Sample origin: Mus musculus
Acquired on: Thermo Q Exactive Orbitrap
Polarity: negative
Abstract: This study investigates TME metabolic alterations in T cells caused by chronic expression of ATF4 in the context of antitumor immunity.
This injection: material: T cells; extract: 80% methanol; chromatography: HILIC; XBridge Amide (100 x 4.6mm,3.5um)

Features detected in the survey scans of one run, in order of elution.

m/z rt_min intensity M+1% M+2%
211.1340 3.11 7.0e5 - -
539.5040 3.11 6.9e5 - -
747.5212 3.11 6.8e5 43 9
239.0597 3.11 6.1e5 - -
239.1289 3.11 5.9e5 12 -
343.2856 3.11 4.7e5 26 -
255.2329 3.13 7.2e7 17 1
248.0801 3.13 3.4e6 25 -
630.4879 3.13 2.4e6 38 8
315.2543 3.13 2.2e6 16 -
128.0353 3.13 2.0e6 - -
279.2330 3.13 1.2e6 17 -
511.4729 3.13 1.2e6 - -
232.0437 3.13 8.8e5 - -
267.2329 3.13 5.0e5 - -
241.2173 3.16 5.5e6 15 -
253.2174 3.16 4.3e6 15 -
473.2181 3.16 1.1e6 28 -
353.2101 3.16 7.3e5 19 -
298.2389 3.16 5.4e5 - -
112.9856 3.19 8.4e6 2 -
129.0558 3.19 3.4e6 - -
131.0714 3.19 2.4e6 - -
60.0171 3.19 2.4e6 - -
122.0248 3.19 8.8e5 - -
239.2016 3.19 7.0e5 15 -
118.9042 3.19 5.1e5 - -
488.2378 3.19 5.1e5 25 -
116.9071 3.19 5.0e5 - -
89.0247 3.22 1.8e7 - -
227.2017 3.22 1.0e7 14 -
445.1870 3.22 7.5e6 24 4
297.2436 3.22 2.1e6 17 -
126.9050 3.22 2.1e6 - -
165.0558 3.22 1.6e6 9 -
225.1861 3.22 8.6e5 18 -
428.1719 3.22 5.4e5 - -
421.1427 3.22 4.7e5 22 28
213.1861 3.24 1.6e6 12 -
89.0247 3.27 1.7e7 - -
138.0197 3.27 2.3e6 5 -
497.1672 3.27 7.8e5 21 -
199.1704 3.30 3.0e6 12 -
89.0247 3.33 1.7e7 - -
207.0122 3.33 2.4e6 9 4
269.2121 3.33 1.6e6 17 -
461.1818 3.33 1.2e6 23 -
299.2592 3.33 1.1e6 18 -
135.0452 3.36 7.3e5 - -
185.1548 3.36 5.4e5 10 -
65.0145 3.42 1.1e6 - -
269.1394 3.42 7.1e5 - -
137.0245 3.44 1.4e7 7 -
171.1392 3.44 2.1e6 10 -
271.2277 3.44 7.3e5 16 -
262.0955 3.44 6.5e5 26 -
447.1346 3.47 5.2e6 19 -
255.0879 3.50 2.9e6 26 -
511.1828 3.50 6.7e5 30 -
129.0558 3.53 3.1e6 - -
236.0785 3.53 1.4e6 6 -
758.5848 3.53 9.0e5 51 14
248.0800 3.56 3.9e7 29 -
497.1673 3.56 1.0e7 27 6
249.0780 3.56 2.9e6 26 -
157.1235 3.56 1.6e6 9 -
477.1768 3.56 6.1e5 32 7
535.1227 3.56 5.2e5 27 -
417.1560 3.59 5.1e5 25 -
241.0723 3.62 6.5e6 25 -
131.0714 3.62 2.2e6 - -
483.1517 3.62 1.5e6 27 -
152.0176 3.62 6.4e5 - -
242.0700 3.62 5.1e5 - -
74.0249 3.65 6.7e5 - -
263.1288 3.67 1.7e6 14 -
234.0644 3.67 6.3e5 24 -
143.1078 3.67 4.7e5 - -
816.5807 3.73 6.6e5 48 -
61.9880 3.73 6.2e5 - -
722.5168 3.73 6.2e5 45 22
844.6142 3.73 6.0e5 52 -
253.1446 3.76 1.6e6 15 -
818.5961 3.76 1.6e6 45 13
790.5671 3.76 1.3e6 47 -
764.5528 3.79 6.0e5 43 86
792.5826 3.79 5.3e5 47 20
249.1132 3.81 7.1e6 14 1
129.0558 3.84 9.5e6 7 1
285.1262 3.84 8.3e5 - -
213.0122 3.84 4.8e5 - -
89.0247 3.87 1.8e7 - -
61.9883 3.87 8.3e6 - -
135.0452 3.87 5.4e6 - -
242.1762 3.87 4.1e6 - -
165.0558 3.87 4.1e6 9 -
133.9917 3.87 7.1e5 - -
171.1027 3.87 6.9e5 - -
128.0354 3.95 2.4e6 - -
61.9882 3.98 4.1e6 - -
